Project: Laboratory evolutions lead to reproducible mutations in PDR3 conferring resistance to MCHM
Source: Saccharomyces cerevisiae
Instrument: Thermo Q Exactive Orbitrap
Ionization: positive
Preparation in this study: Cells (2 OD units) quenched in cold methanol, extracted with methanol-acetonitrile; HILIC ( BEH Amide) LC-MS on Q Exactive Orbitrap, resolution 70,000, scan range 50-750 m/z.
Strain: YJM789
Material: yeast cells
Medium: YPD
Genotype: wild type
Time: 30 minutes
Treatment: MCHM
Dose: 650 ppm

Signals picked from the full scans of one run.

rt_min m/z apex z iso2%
3.57 304.892 1.6e5 - -
3.57 317.495 1.6e5 - -
3.57 125.038 9.7e4 - -
3.58 158.003 1.1e6 - -
3.58 549.003 4.1e5 - -
3.58 193.989 1.6e5 - -
3.58 351.418 1.4e5 - -
3.58 174.088 1.0e5 - -
3.59 146.165 3.0e6 1 -
3.59 129.139 5.5e5 - -
3.59 94.100 4.4e5 - -
3.59 548.753 3.1e5 2 -
3.59 284.472 2.2e5 - -
3.59 112.113 1.6e5 - -
3.59 74.089 1.5e5 - -
3.59 65.074 1.5e5 - -
3.59 248.148 1.5e5 - -
3.59 613.309 1.2e5 - -
3.59 229.144 9.7e4 - -
3.59 170.985 8.5e4 - -
3.61 73.587 1.3e6 - -
3.61 652.973 2.7e5 3 -
3.61 551.617 1.1e5 - -
3.61 170.981 9.9e4 - -
3.62 167.982 1.5e5 - -
3.62 85.587 1.3e5 - -
3.62 199.133 1.0e5 - -
3.63 369.926 8.7e5 2 -
3.63 112.039 4.7e5 - -
3.63 492.900 3.9e5 - -
3.63 493.233 1.7e5 3 -
3.63 83.071 1.5e5 - -
3.63 83.084 8.9e4 - -
3.65 370.177 7.8e5 - -
3.65 115.076 5.8e5 - -
3.65 264.944 4.0e5 - -
3.65 414.215 2.2e5 - -
3.65 94.574 8.5e4 - -
3.66 145.035 3.7e5 - -
3.66 413.965 1.9e5 - -
3.66 238.928 1.8e5 - -
3.67 374.176 1.6e6 - -
3.67 112.520 2.9e5 - -
3.67 176.972 2.4e5 - -
3.67 118.526 1.2e5 - -
3.67 117.028 1.0e5 - -
3.67 245.139 8.6e4 - -
3.69 373.925 1.8e6 2 -
3.69 227.983 1.2e6 - -
3.69 186.957 9.0e5 - -
3.69 498.231 7.9e5 3 -
3.69 86.061 4.6e5 - -
3.69 104.071 2.8e5 - -
3.69 374.677 2.5e5 - -
3.69 143.034 2.0e5 - -
3.69 100.076 1.9e5 - -
3.69 176.014 1.7e5 - -
3.69 136.076 1.3e5 - -
3.69 75.056 1.3e5 - -
3.69 460.222 1.3e5 - -
3.69 138.055 1.2e5 - -
3.69 169.086 9.7e4 - -
3.69 127.051 9.3e4 - -
3.69 155.107 8.8e4 - -
3.69 341.266 8.2e4 - -
3.70 503.563 2.3e5 3 -
3.70 505.863 1.0e5 - -
3.70 670.283 9.3e4 - -
3.70 236.957 6.8e4 - -
3.71 143.040 2.3e6 - -
3.71 285.457 4.3e5 - -
3.71 130.967 4.2e5 - -
3.71 378.175 3.7e5 - -
3.71 311.147 1.5e5 - -
3.71 170.470 1.1e5 - -
3.71 272.951 9.8e4 - -
3.73 377.924 4.7e5 - -
3.73 110.016 3.0e5 - -
3.73 83.072 2.3e5 - -
3.73 236.126 1.6e5 - -
3.73 246.649 1.5e5 - -
3.73 242.983 1.3e5 - -
3.73 196.155 9.9e4 - -
3.73 146.519 9.0e4 - -
3.73 172.994 8.3e4 - -
3.73 246.170 7.5e4 - -
3.74 306.191 3.0e5 - -
3.74 210.933 2.8e5 - -
3.74 283.152 2.6e5 - -
3.74 159.965 1.5e5 - -
3.74 125.083 1.2e5 - -
3.74 117.935 1.1e5 - -
3.74 240.144 8.3e4 - -
3.75 90.508 5.1e5 - -
3.75 213.149 5.0e5 - -
3.75 246.398 3.1e5 - -
3.75 235.170 3.0e5 - -
3.75 132.035 2.9e5 - -
3.75 276.181 2.7e5 - -
3.75 111.024 1.9e5 - -
3.75 102.014 1.9e5 - -
3.75 237.981 1.5e5 - -
3.75 122.082 1.3e5 - -
3.75 192.003 1.2e5 - -
3.75 225.988 9.5e4 - -
3.75 110.037 9.0e4 - -
3.75 111.985 7.6e4 - -
3.77 328.194 2.4e5 - -
3.77 153.011 1.9e5 - -
3.77 294.462 1.6e5 - -
3.77 259.154 1.4e5 - -
3.77 144.043 1.4e5 - -
3.77 162.002 1.2e5 - -
3.77 163.998 9.7e4 - -
3.78 91.024 6.7e5 - -
3.78 200.992 4.1e5 - -
3.78 162.046 3.4e5 - -
3.78 279.954 1.4e5 - -
3.78 211.128 1.2e5 - -
3.78 97.065 1.0e5 - -
3.78 236.986 9.5e4 - -
3.78 301.951 9.3e4 - -
3.79 169.978 2.2e6 1 -
3.79 112.018 2.0e6 - -
3.79 167.999 1.4e6 - -
3.79 171.035 6.8e5 - -
3.79 273.949 6.3e5 - -
3.79 94.547 5.6e5 - -
3.79 130.008 5.4e5 - -
3.79 137.038 4.7e5 - -
3.79 126.972 3.2e5 - -
3.79 140.951 3.0e5 - -
3.79 264.967 1.8e5 - -
3.79 168.999 1.5e5 - -
3.79 276.897 1.3e5 - -
3.79 161.003 1.2e5 - -
3.79 188.998 9.0e4 - -
3.79 97.969 8.9e4 - -
3.79 166.004 7.7e4 - -
3.81 125.530 1.2e6 - -
3.81 197.993 5.5e5 - -
3.81 139.982 3.7e5 - -
3.81 181.978 3.6e5 - -
3.81 193.007 1.4e5 - -
3.81 289.165 1.3e5 - -
3.81 165.994 1.1e5 - -
3.81 209.999 1.0e5 - -
3.81 117.025 9.3e4 - -
3.81 181.052 9.0e4 - -
3.82 170.022 1.7e6 1 -
3.82 261.170 1.4e6 - -
3.82 162.998 1.1e6 - -
3.82 116.525 1.1e6 - -
3.82 165.983 5.5e5 - -
3.82 246.989 1.5e5 - -
3.82 211.004 1.3e5 - -
3.82 261.491 1.2e5 - -
3.82 217.999 1.2e5 - -
3.82 247.965 1.1e5 - -
3.82 114.517 1.1e5 - -
3.82 181.040 1.0e5 - -
3.83 199.030 1.1e6 1 -
3.83 112.039 4.2e5 - -
3.83 128.951 2.2e5 - -
3.83 190.999 2.0e5 - -
3.83 251.950 2.0e5 - -
3.83 251.960 1.7e5 - -
3.83 205.962 1.5e5 - -
3.83 177.967 1.5e5 - -
3.83 126.030 1.2e5 - -
3.83 120.025 1.1e5 - -
3.83 166.955 1.1e5 - -
3.83 91.007 1.1e5 - -
3.83 193.930 1.0e5 - -
3.83 282.911 7.5e4 - -
3.83 275.185 7.3e4 - -
3.85 94.547 3.4e5 - -
3.85 219.970 2.4e5 - -
3.85 63.045 1.7e5 - -
3.85 281.136 1.4e5 - -
3.85 204.025 1.3e5 - -
3.85 115.522 1.0e5 - -
3.85 164.995 1.0e5 - -
3.85 170.985 9.2e4 - -
3.85 474.477 8.5e4 - -
3.85 70.511 8.4e4 - -
3.86 90.009 2.9e5 - -
3.86 156.966 2.7e5 - -
3.86 278.197 2.1e5 - -
3.86 239.390 1.4e5 - -
3.86 247.943 1.2e5 - -
3.86 172.989 1.0e5 - -
3.86 238.000 9.7e4 - -
3.86 160.079 9.3e4 - -
3.86 125.046 9.1e4 - -
3.86 117.028 8.6e4 - -
3.87 190.993 7.0e5 - -
3.87 218.994 4.9e5 - -
3.87 110.024 2.8e5 - -
3.87 315.406 2.0e5 - -
3.87 209.946 1.7e5 - -
3.87 315.657 1.4e5 - -
3.87 160.965 1.4e5 - -
3.87 328.916 1.4e5 - -
3.87 279.007 1.2e5 - -
3.87 205.017 1.1e5 - -
3.87 265.975 9.1e4 - -
3.87 230.131 7.9e4 - -
3.87 182.004 7.7e4 - -
3.87 420.540 7.3e4 - -
3.89 194.118 5.4e5 - -
3.89 94.547 5.0e5 - -
3.89 132.035 2.9e5 - -
3.89 307.412 2.2e5 - -
3.89 260.996 1.7e5 - -
3.89 299.913 1.4e5 - -
3.89 253.953 1.2e5 - -
3.89 194.022 1.2e5 - -
3.89 197.012 1.1e5 - -
3.89 202.510 9.4e4 - -
3.89 126.542 9.1e4 - -
3.90 83.059 1.0e6 - -
3.90 102.031 3.0e5 - -
3.90 110.017 2.9e5 - -
3.90 275.974 2.7e5 - -
3.90 253.963 1.6e5 - -
3.92 233.175 1.5e6 1 -
3.92 83.071 2.8e5 - -
3.92 90.092 2.1e5 - -
3.92 260.675 1.3e5 - -
3.92 121.072 9.9e4 - -
3.92 151.039 9.8e4 - -
3.92 168.123 8.7e4 - -
3.92 297.242 8.2e4 - -
3.92 261.037 8.1e4 - -
3.92 141.066 7.7e4 - -
3.92 190.071 7.2e4 - -
3.92 186.076 6.9e4 - -
3.92 292.285 6.9e4 - -
3.93 62.044 8.1e5 - -
3.93 178.123 6.3e5 - -
3.93 62.038 6.2e5 - -
3.93 83.050 4.2e5 - -
3.93 132.066 3.5e5 - -
3.93 61.048 2.0e5 - -
3.93 61.034 2.0e5 - -
3.93 103.064 7.5e4 - -
3.93 110.004 7.5e4 - -
3.93 61.054 7.4e4 - -
3.93 191.963 7.2e4 - -
3.94 354.717 2.5e5 - -
3.94 126.055 2.3e5 - -
3.94 342.190 1.8e5 - -
3.94 125.071 1.3e5 - -
3.94 110.061 1.1e5 - -
3.94 147.077 1.0e5 - -
3.94 172.153 9.9e4 - -
3.94 98.061 8.6e4 - -
3.94 117.066 8.0e4 - -
3.94 153.066 7.2e4 - -
3.94 142.087 7.0e4 - -
3.94 143.082 6.7e4 - -
3.94 157.097 6.0e4 - -
3.94 55.055 5.4e4 - -
3.96 547.400 8.8e5 1 9
3.96 124.040 4.0e5 - -
3.96 136.076 1.4e5 - -
3.96 171.077 1.3e5 - -
3.96 152.071 1.2e5 - -
3.96 156.102 1.1e5 - -
3.96 113.071 1.1e5 - -
3.96 138.055 1.1e5 - -
3.96 142.050 9.9e4 - -
3.96 140.046 9.1e4 - -
3.96 127.051 9.1e4 - -
3.96 138.092 9.1e4 - -
3.96 127.087 8.0e4 - -
3.96 139.050 7.9e4 - -
3.96 133.106 7.4e4 - -
3.96 204.087 7.3e4 - -
3.96 569.382 7.2e4 - -
3.96 275.186 7.1e4 - -
3.96 118.050 6.6e4 - -
3.98 247.154 5.6e4 - -
3.98 57.071 4.6e4 - -
4.01 87.056 5.4e4 - -
4.02 84.058 1.4e6 - -
4.02 83.051 2.6e5 - -
4.02 83.039 1.5e5 - -
4.02 75.064 5.3e4 - -
4.04 83.050 4.0e5 - -
4.04 97.077 2.8e5 - -
4.04 103.064 8.1e4 - -
4.04 392.288 6.6e4 - -
4.04 195.138 6.1e4 - -
4.04 381.189 4.0e4 - -
4.05 101.072 2.6e6 - -
4.05 183.965 6.0e4 - -
4.05 200.201 5.3e4 - -
4.05 286.310 5.3e4 - -
4.06 403.233 8.6e4 - -
4.06 85.062 7.7e4 - -
4.06 241.144 6.3e4 - -
4.06 419.316 5.4e4 - -
4.08 391.284 2.8e5 - -
4.08 191.164 6.7e4 - -
4.08 209.154 6.0e4 - -
4.08 292.176 5.7e4 - -
4.09 213.112 5.4e4 - -
4.09 133.086 5.3e4 - -
4.10 83.072 3.4e5 - -
4.10 303.290 6.9e4 - -
4.10 127.076 5.1e4 - -
4.10 253.180 5.0e4 - -
4.10 300.290 5.0e4 - -
4.10 385.184 4.9e4 - -
4.12 61.042 3.7e5 - -
4.12 369.352 2.9e5 1 -
4.12 275.258 1.8e5 - -
4.13 373.186 3.4e5 - -
4.13 303.144 1.6e5 - -
4.13 279.159 1.2e5 - -
4.13 345.154 9.4e4 - -
4.13 195.102 8.7e4 - -
4.13 199.170 7.7e4 - -
4.13 227.164 6.2e4 - -
4.13 255.232 5.6e4 - -
4.13 369.189 5.1e4 - -
4.14 285.133 1.4e5 - -
4.14 163.133 4.5e4 - -
4.17 129.128 6.1e4 - -
4.18 374.189 7.1e4 - -
4.18 446.254 5.9e4 - -
4.18 299.258 5.4e4 - -
4.20 57.071 6.5e4 - -
4.20 664.457 4.7e4 - -
4.21 85.068 8.6e4 - -
4.21 681.483 6.5e4 - -
4.21 360.202 5.7e4 - -
4.21 224.186 5.4e4 - -
4.21 338.317 4.6e4 - -
4.21 125.060 4.5e4 - -
4.21 165.091 4.2e4 - -
4.22 106.951 6.5e4 - -
4.22 151.112 5.5e4 - -
4.22 123.092 5.2e4 - -
4.22 226.181 4.6e4 - -
4.24 83.064 6.6e5 - -
4.25 229.166 1.6e5 - -
4.25 89.072 9.2e4 - -
4.25 221.186 6.7e4 - -
4.25 393.286 5.6e4 - -
4.25 129.086 4.5e4 - -
4.26 138.103 4.9e4 - -
4.28 284.295 5.1e4 - -
4.29 269.176 6.5e4 - -
4.29 133.106 6.3e4 - -
4.29 239.164 4.9e4 - -
4.29 253.143 4.8e4 - -
4.30 114.074 1.0e5 - -
4.30 399.272 6.3e4 - -
4.30 60.047 5.2e4 - -
4.33 195.161 9.3e4 - -
4.33 111.081 5.8e4 - -
4.33 322.186 5.0e4 - -
4.34 153.139 6.4e4 - -
4.34 326.342 5.7e4 - -
4.34 140.144 5.5e4 - -
4.34 155.118 4.4e4 - -
4.36 267.160 5.8e4 - -
4.36 408.223 5.7e4 - -
4.36 408.332 5.5e4 - -
4.36 392.301 5.1e4 - -
4.36 249.206 4.6e4 - -
4.37 297.242 4.6e4 - -
4.38 153.114 5.9e4 - -
4.38 384.347 5.6e4 - -
4.38 127.051 4.9e4 - -
4.40 74.097 2.5e6 - -
4.40 82.049 7.2e4 - -
4.40 446.253 6.2e4 - -
4.40 158.041 5.6e4 - -
4.40 314.269 5.4e4 - -
4.40 167.107 5.1e4 - -
4.40 428.249 5.0e4 - -
4.41 137.108 6.2e4 - -
4.41 114.103 5.6e4 - -
4.41 364.197 4.9e4 - -
4.41 404.337 4.8e4 - -
4.42 237.149 6.6e4 - -
4.42 408.296 5.9e4 - -
4.44 142.123 4.8e4 - -
4.45 395.320 4.9e4 - -
4.46 146.093 6.2e4 - -
4.48 318.228 5.2e4 - -
4.48 452.322 4.9e4 - -
4.49 504.317 5.3e4 - -
4.50 157.109 6.6e4 - -
4.50 169.170 5.1e4 - -
4.52 286.202 5.3e4 - -
